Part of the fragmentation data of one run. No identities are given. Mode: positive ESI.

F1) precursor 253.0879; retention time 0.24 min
195.0240:100 134.9698:6 116.9610:67 59.0590:37

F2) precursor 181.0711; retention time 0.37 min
163.0524:59 139.9927:16 138.0571:100 137.0735:27 124.0433:26 122.0510:20 110.0643:20 108.0504:19 98.9703:62 67.0264:21

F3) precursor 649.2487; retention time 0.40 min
649.2499:100 631.2325:10 513.2150:9 485.0067:8 484.9456:7 403.0026:6 344.9840:13 321.0007:8 301.1196:6 299.1383:35

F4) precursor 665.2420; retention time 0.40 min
665.2438:100 647.2376:25 629.2206:15 605.2275:11 587.2025:14 529.2065:31 443.1445:12 333.1059:20 315.1310:29 315.0959:15

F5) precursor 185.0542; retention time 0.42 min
185.0550:100 139.1106:2 126.1108:6 126.0947:10 126.0883:2 125.1065:5 98.0595:3 70.0686:3

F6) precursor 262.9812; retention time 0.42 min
262.9811:100 222.1294:9 217.1323:9 203.1076:13 202.9623:8 181.0816:22 181.0205:16 180.9719:13 104.9930:59 98.9197:8

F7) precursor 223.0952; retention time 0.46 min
223.0972:13 181.0850:100 163.0765:12 149.0204:17 139.0381:11

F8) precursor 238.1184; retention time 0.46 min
238.1222:45 196.1385:11 196.0375:21 195.0385:13 180.0790:17 156.1385:100 117.9708:13 116.9664:24 98.0979:21 81.0712:9

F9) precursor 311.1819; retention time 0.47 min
293.1469:32 262.1029:37 255.1238:29 237.1142:79 234.0757:18 227.0712:15 209.1157:100 153.0531:21 111.0474:13 109.0440:35

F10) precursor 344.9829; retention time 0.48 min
344.9799:23 328.0887:59 328.0802:11 262.9820:100 257.0323:12 239.0632:19 180.9748:17 136.9734:22 104.9933:12 59.0625:29

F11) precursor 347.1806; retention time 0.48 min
347.1797:100 329.2177:5 285.0679:6 220.9689:4 215.0535:4 203.1035:4 189.0862:9 181.0811:8 180.8969:4 59.0664:5

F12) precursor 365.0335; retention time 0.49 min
365.0322:10 348.2244:100 347.1472:9 243.0942:22 221.0654:7 221.0331:28 183.0704:10 174.1483:18 160.9070:8 59.0643:9

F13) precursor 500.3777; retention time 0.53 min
500.3760:100 483.3490:66 447.3478:4 387.1800:14 291.2139:4 233.1744:10 175.1319:14 117.0915:9 105.0714:5 59.0522:7

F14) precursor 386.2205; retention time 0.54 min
386.2230:39 351.2931:25 344.1768:24 327.1827:77 326.1700:65 301.0358:23 266.0740:38 242.1033:75 201.0777:50 183.0681:100

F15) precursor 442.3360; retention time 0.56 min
442.3346:88 425.3088:100 382.2733:5 359.0641:6 341.0580:22 291.2126:4 233.1777:10 175.1336:14 117.0914:14 59.0523:14

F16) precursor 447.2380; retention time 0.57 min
447.2377:100 387.2444:4 387.2101:8 345.1935:18 327.1850:29 243.0898:9 201.0796:13 183.0682:22 60.0653:6 59.0634:34

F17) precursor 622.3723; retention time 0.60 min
622.3739:100 398.2371:5 387.1797:17 219.1738:91

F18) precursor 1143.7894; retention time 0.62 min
1143.7836:17 768.5345:80 751.5070:29 393.2852:100 376.2590:58

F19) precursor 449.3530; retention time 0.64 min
432.2588:10 393.0766:10 388.1887:22 376.2613:100 337.0295:11 209.1330:9 74.0973:36 59.0628:7

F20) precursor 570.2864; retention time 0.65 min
570.2842:95 195.0359:100 116.9680:11

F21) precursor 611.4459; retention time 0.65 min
611.4487:100 376.2581:47 281.0511:3 225.2024:4 225.1943:2 219.1756:26 195.0371:7

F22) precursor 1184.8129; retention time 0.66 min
1184.8030:16 809.5640:35 434.3110:100

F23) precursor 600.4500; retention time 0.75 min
600.4581:100 583.4681:5 583.4350:6 547.3784:4 415.2417:23 376.2562:84 286.1402:6 225.1950:71 177.1098:7 133.0892:8

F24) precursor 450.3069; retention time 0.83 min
450.3049:100 433.3227:16 433.2038:10 433.1549:25 432.8878:8 415.3191:7 409.1730:37 397.3063:12 391.1617:4 59.0623:12

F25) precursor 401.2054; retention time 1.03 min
401.2016:100 341.0956:3 340.9850:6 296.9581:8 289.0603:4 240.1380:6 239.1317:6 59.0622:68

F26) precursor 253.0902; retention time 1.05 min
253.0903:11 195.0349:100 134.9791:7 116.9677:64 88.9351:4 59.0634:41

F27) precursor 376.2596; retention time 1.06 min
376.2573:100 359.3191:5 341.3040:4 315.9963:10 302.1833:5 293.1836:3 292.2097:5 275.1713:3 256.9623:14 218.1231:3

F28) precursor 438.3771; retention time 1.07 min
438.3776:72 421.3459:53 385.3114:7 367.3037:14 337.2070:9 239.1481:100 227.1760:8 133.0859:36 89.0596:18 81.0745:5

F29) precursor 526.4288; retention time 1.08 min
526.4258:100 509.4009:14 468.2986:25 383.1546:17 365.1459:12 327.1977:44 249.1842:14 177.1140:11 133.0860:12 89.0597:9

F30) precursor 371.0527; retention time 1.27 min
371.0569:100 355.0728:16 293.0120:15 268.2716:22 262.0927:23 232.9834:20 195.0366:57 159.0184:17 116.9686:50 59.0629:36

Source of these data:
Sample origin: Homo sapiens
Material: fasted plasma
Method: positive mode QTOF
Clinical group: bipolar disorder (type I)
Data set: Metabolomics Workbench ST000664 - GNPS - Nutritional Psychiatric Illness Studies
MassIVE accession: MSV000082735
